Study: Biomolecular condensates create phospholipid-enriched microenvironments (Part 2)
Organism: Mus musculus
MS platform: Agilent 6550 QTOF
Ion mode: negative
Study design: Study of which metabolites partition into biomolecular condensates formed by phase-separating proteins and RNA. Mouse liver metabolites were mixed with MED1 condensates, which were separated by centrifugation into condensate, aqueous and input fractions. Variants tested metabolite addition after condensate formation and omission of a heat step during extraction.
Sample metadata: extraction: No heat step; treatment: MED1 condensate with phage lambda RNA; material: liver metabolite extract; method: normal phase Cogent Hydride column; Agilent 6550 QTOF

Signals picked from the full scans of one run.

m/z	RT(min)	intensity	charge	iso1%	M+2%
581.206	10.09	3.5e5	1	23	-
246.110	10.09	1.2e5	-	-	-
350.066	10.10	6.0e4	-	-	-
368.077	10.12	1.3e5	-	-	-
338.066	10.12	7.7e4	-	-	-
88.040	10.15	4.8e5	-	-	-
215.068	10.17	4.8e5	1	10	-
343.021	10.19	1.4e5	-	-	-
635.113	10.19	1.1e5	-	-	-
344.006	10.20	4.4e5	1	13	-
176.942	10.22	5.4e4	-	-	-
307.079	10.23	2.9e5	1	13	-
351.051	10.23	2.4e5	1	18	-
369.061	10.23	1.8e5	1	17	-
391.010	10.25	3.4e5	1	24	9
389.051	10.25	3.1e5	-	-	-
636.098	10.25	1.4e5	1	25	-
391.053	10.25	9.6e4	-	-	-
333.040	10.25	8.3e4	-	-	-
433.012	10.25	5.9e4	-	-	-
621.130	10.29	5.7e4	-	-	-
605.145	10.42	8.1e5	1	35	21
313.054	10.42	5.1e5	1	27	19
145.061	10.45	1.0e5	-	-	-
497.156	10.50	6.6e4	-	-	-
954.193	10.55	2.2e5	1	37	-
662.102	10.57	1.1e5	-	-	-
540.054	10.57	7.7e4	-	-	-
615.120	10.58	2.4e5	1	23	-
323.029	10.58	1.3e5	-	-	-
130.944	10.60	5.2e4	-	-	-
305.100	10.62	2.0e5	-	-	-
392.011	10.62	6.4e4	-	-	-
172.958	10.63	6.4e4	-	-	-
262.069	10.63	6.2e4	-	-	-
232.925	10.63	5.0e4	-	-	-
369.061	10.65	1.4e5	-	-	-
115.921	10.65	9.2e4	-	-	-
329.031	10.83	9.7e4	-	-	-
164.012	10.86	5.2e4	-	-	-
291.087	10.90	2.5e7	-	-	-
292.088	11.04	8.4e6	1	18	2
145.039	11.04	3.0e5	-	-	-
247.094	11.04	2.7e5	1	12	-
273.074	11.04	2.2e5	-	-	-
123.044	11.04	6.7e4	-	-	-
913.212	11.10	3.6e5	1	35	-
621.122	11.10	2.6e5	1	22	-
164.012	11.10	7.8e4	-	-	-
329.031	11.11	1.6e5	-	-	-
855.206	11.11	7.3e4	-	-	-
215.068	11.14	3.8e5	1	9	-
233.079	11.14	3.6e5	1	9	-
333.040	11.16	1.0e5	-	-	-
171.007	11.18	1.8e5	-	-	-
445.033	11.18	5.2e4	-	-	-
463.098	11.19	7.0e5	1	16	-
581.124	11.19	6.4e4	-	-	-
487.043	11.21	1.7e5	1	21	-
459.066	11.23	9.3e4	-	-	-
638.147	11.28	4.7e5	1	27	6
346.057	11.28	3.2e5	1	14	-
369.061	11.36	9.9e4	-	-	-
391.009	11.38	1.8e5	1	23	-
351.050	11.38	1.5e5	-	-	-
315.042	11.41	7.8e4	-	-	-
551.114	11.43	2.1e5	1	20	-
259.023	11.43	9.0e4	-	-	-
115.921	11.48	7.0e4	-	-	-
611.145	11.54	4.1e5	1	27	13
305.070	11.54	1.3e5	2	28	-
248.974	11.57	3.7e5	-	-	-
1033.988	11.57	1.2e5	-	-	-
389.055	11.57	8.1e4	-	-	-
521.102	11.59	6.8e4	-	-	-
232.925	11.61	6.4e4	-	-	-
426.022	11.62	1.2e5	-	-	-
234.921	11.64	9.2e4	-	-	-
214.049	11.66	9.3e4	-	-	-
605.156	11.67	1.8e5	1	23	-
313.065	11.67	1.3e5	-	-	-
238.893	11.67	7.1e4	-	-	-
156.998	11.67	6.9e4	-	-	-
191.020	11.67	6.9e4	-	-	-
236.917	11.67	6.3e4	-	-	-
98.972	11.69	4.0e5	-	-	-
100.968	11.69	1.7e5	-	-	-
96.976	11.69	9.0e4	-	-	-
61.988	11.69	5.5e4	-	-	-
180.941	11.71	5.6e5	-	-	-
178.945	11.71	1.8e5	-	-	-
176.950	11.71	1.6e5	-	-	-
181.941	11.71	5.4e4	-	-	-
182.938	11.71	5.3e4	-	-	-
190.966	11.71	5.3e4	-	-	-
174.953	11.72	1.3e5	-	-	-
188.973	11.72	5.1e4	-	-	-
264.906	11.76	1.0e5	-	-	-
262.910	11.79	1.4e5	-	-	-
242.904	11.81	9.7e4	-	-	-
382.843	11.81	7.1e4	1	27	68
318.859	11.81	6.1e4	-	-	-
324.873	11.81	5.2e4	-	-	-
322.877	11.82	1.1e5	-	-	-
318.885	11.84	9.6e4	1	21	-
564.795	11.84	4.9e4	-	-	-
320.881	11.86	2.0e5	-	-	-
122.970	11.89	2.3e6	-	-	-
240.908	11.89	1.7e5	-	-	-
123.969	11.89	1.2e5	-	-	-
286.911	11.92	4.8e4	-	-	-
238.912	11.96	9.3e4	-	-	-
124.967	11.99	7.1e4	-	-	-
284.915	12.01	1.0e5	-	-	-
204.943	12.47	7.7e4	-	-	-
175.073	12.53	2.2e5	-	-	-
157.062	12.53	7.5e4	-	-	-
115.921	12.55	5.6e4	-	-	-
201.950	12.68	7.2e4	-	-	-
391.009	12.70	1.4e5	-	-	-
216.962	12.72	9.4e4	-	-	-
203.946	12.72	5.3e4	-	-	-
202.946	12.78	3.6e5	-	-	-
333.040	13.06	6.7e4	-	-	-
289.283	13.28	5.9e4	-	-	-
369.061	13.39	1.7e5	-	-	-
351.051	13.51	2.2e5	-	-	-
289.288	13.63	6.1e4	-	-	-
289.287	13.89	6.0e4	-	-	-
289.280	14.07	6.2e4	-	-	-
473.035	14.21	8.6e4	-	-	-
262.069	14.67	8.1e4	-	-	-
491.045	14.83	5.2e4	-	-	-
316.117	15.30	5.6e4	-	-	-
292.088	16.02	4.3e6	-	-	-
289.282	16.11	6.5e4	-	-	-
273.073	16.14	1.1e5	-	-	-
247.094	16.17	1.4e5	-	-	-
291.153	16.19	1.6e6	-	-	-
294.092	16.24	7.0e4	-	-	-
293.089	16.79	7.5e5	-	-	-
316.045	17.07	5.1e4	-	-	-
315.042	17.20	4.2e5	-	-	-
289.286	17.65	4.9e4	-	-	-
343.996	17.73	9.5e6	1	12	2
636.086	17.73	1.5e5	1	29	-
342.000	17.75	5.2e5	1	12	-
289.283	18.46	6.0e4	-	-	-
335.048	18.69	8.5e4	-	-	-
289.281	18.72	5.5e4	-	-	-
145.039	19.00	2.7e5	-	-	-
141.017	19.02	7.7e5	1	5	-
108.996	19.04	1.3e5	-	-	-
313.066	19.09	2.0e5	-	-	-
123.044	19.27	5.7e4	-	-	-
94.981	19.28	1.6e5	-	-	-
289.282	19.75	5.6e4	-	-	-
289.278	20.54	5.5e4	-	-	-
289.279	20.77	5.2e4	-	-	-
291.154	21.66	1.2e6	-	-	-
260.919	22.79	7.2e4	-	-	-
562.858	22.81	6.6e4	-	-	-
439.877	22.84	1.1e5	-	-	-
257.925	22.84	8.8e4	-	-	-
396.867	22.84	4.8e4	1	33	24
382.904	22.87	1.2e5	-	-	-
394.922	22.89	2.9e5	-	-	-
335.903	22.89	1.3e5	-	-	-
497.899	22.89	7.1e4	-	-	-
286.954	22.89	6.6e4	-	-	-
271.941	22.89	6.1e4	-	-	-
290.948	22.89	5.6e4	-	-	-
292.892	22.91	1.7e5	-	-	-
544.848	22.91	8.0e4	1	45	-
200.990	22.91	5.9e4	1	13	-
350.915	22.92	6.1e5	1	25	-
440.874	22.92	2.2e5	1	34	22
259.921	22.92	7.2e4	-	-	-
691.831	22.92	6.5e4	-	-	-
337.899	22.94	1.3e5	-	-	-
408.937	22.94	6.9e4	-	-	-
396.920	22.94	5.3e4	-	-	-
258.922	22.96	3.4e5	-	-	-
380.907	22.97	6.1e5	1	30	-
349.918	22.97	1.5e5	-	-	-
395.922	22.97	8.1e4	-	-	-
586.860	22.97	5.1e4	-	-	-
336.899	22.99	5.5e5	-	-	-
484.881	22.99	4.1e5	1	37	24
172.958	22.99	4.0e5	-	-	-
379.910	22.99	3.0e5	-	-	-
186.974	22.99	2.6e5	-	-	-
483.883	22.99	2.6e5	-	-	-
272.938	22.99	2.5e5	-	-	-
588.854	22.99	1.7e5	1	48	-
393.925	22.99	1.4e5	-	-	-
587.857	22.99	1.3e5	-	-	-
310.903	22.99	1.1e5	-	-	-
352.913	22.99	1.0e5	-	-	-
292.946	22.99	9.2e4	1	17	-
